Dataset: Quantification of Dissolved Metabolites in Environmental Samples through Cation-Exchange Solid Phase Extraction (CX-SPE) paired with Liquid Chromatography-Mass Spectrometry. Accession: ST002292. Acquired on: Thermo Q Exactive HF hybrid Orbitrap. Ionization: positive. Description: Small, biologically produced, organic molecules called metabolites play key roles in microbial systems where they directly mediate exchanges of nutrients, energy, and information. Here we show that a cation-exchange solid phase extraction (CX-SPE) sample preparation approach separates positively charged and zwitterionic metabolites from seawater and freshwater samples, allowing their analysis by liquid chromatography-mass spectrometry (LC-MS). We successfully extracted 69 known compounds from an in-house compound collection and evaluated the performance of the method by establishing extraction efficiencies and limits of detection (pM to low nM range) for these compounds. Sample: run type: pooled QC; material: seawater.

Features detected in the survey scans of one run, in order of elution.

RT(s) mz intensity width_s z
1259 94.046 9.1e4 139 -
1259 318.900 3.3e4 159 -
1259 362.898 2.2e4 190 -
1259 239.027 2.1e4 253 -
1259 141.102 1.3e4 22 -
1260 402.883 2.7e4 300 -
1260 129.957 2.5e4 205 -
1260 536.863 1.7e4 154 -
1260 375.903 1.5e4 89 -
1260 184.075 1.4e4 55 -
1261 292.876 3.3e4 89 -
1261 328.875 1.7e4 113 -
1261 149.060 1.4e4 21 -
1262 274.057 1.4e4 31 -
1263 292.908 5.0e4 166 -
1263 143.048 4.2e4 343 -
1263 250.892 2.9e4 209 -
1263 184.920 2.0e4 174 -
1263 122.970 1.7e4 221 -
1264 120.972 8.7e4 288 -
1264 208.939 1.4e4 72 -
1265 290.884 1.7e4 116 -
1266 137.050 4.9e4 230 -
1266 438.842 3.4e4 188 -
1266 268.894 2.4e4 88 -
1266 464.843 1.6e4 243 -
1266 161.999 1.4e4 28 -
1267 122.006 1.1e5 384 -
1267 222.879 1.5e4 73 -
1268 92.071 1.4e4 48 -
1270 82.014 8.8e4 349 -
1270 179.060 4.1e4 162 -
1270 460.823 1.3e4 21 -
1272 116.002 2.3e4 180 -
1273 124.044 4.8e4 43 -
1273 142.052 4.0e4 323 -
1273 162.929 3.4e4 127 -
1273 118.035 2.0e4 95 -
1273 124.004 2.0e4 193 -
1273 121.973 1.3e4 131 -
1276 96.958 2.5e4 178 -
1276 103.956 1.6e4 200 -
1276 266.915 1.4e4 42 -
1276 299.258 1.3e4 17 -
1277 274.944 2.8e4 271 -
1277 378.875 2.1e4 58 -
1277 146.926 1.5e4 323 -
1277 119.082 1.4e4 12 -
1277 274.057 1.3e4 14 -
1280 340.882 4.5e4 158 -
1280 358.881 2.2e4 84 -
1280 352.921 1.4e4 50 -
1280 369.101 1.3e4 7 -
1281 374.903 7.8e4 282 -
1281 102.013 6.5e4 344 -
1281 296.918 2.8e4 50 -
1281 157.029 2.4e4 75 -
1281 84.012 1.9e4 217 -
1282 274.910 1.0e5 206 -
1282 151.035 2.5e4 185 -
1282 136.950 2.0e4 63 -
1282 83.015 1.9e4 137 -
1282 202.934 1.8e4 384 -
1282 285.229 1.7e4 92 -
1282 360.866 1.6e4 115 -
1282 183.965 1.6e4 67 -
1282 424.864 1.5e4 98 -
1282 273.146 1.3e4 21 -
1282 382.877 1.3e4 21 -
1283 182.078 8.8e4 282 -
1283 138.034 2.1e4 99 -
1286 165.067 6.2e4 364 -
1286 101.026 1.5e4 190 -
1286 95.044 1.5e4 52 -
1286 228.934 1.5e4 75 -
1286 115.964 1.3e4 8 -
1287 180.044 5.6e4 241 -
1287 135.102 1.5e4 87 -
1287 440.875 1.5e4 62 -
1288 166.046 2.9e4 289 -
1288 380.874 1.9e4 166 -
1288 223.977 1.7e4 41 -
1288 296.045 1.7e4 28 -
1288 164.930 1.6e4 57 -
1288 156.991 1.5e4 20 -
1289 159.061 2.2e4 114 -
1289 230.916 1.5e4 14 -
1291 112.062 6.8e4 5 -
1292 76.076 1.1e5 4 -
1292 105.066 1.0e5 5 -
1292 84.081 9.1e4 3 -
1292 157.097 6.9e4 6 -
1292 164.082 6.6e4 7 -
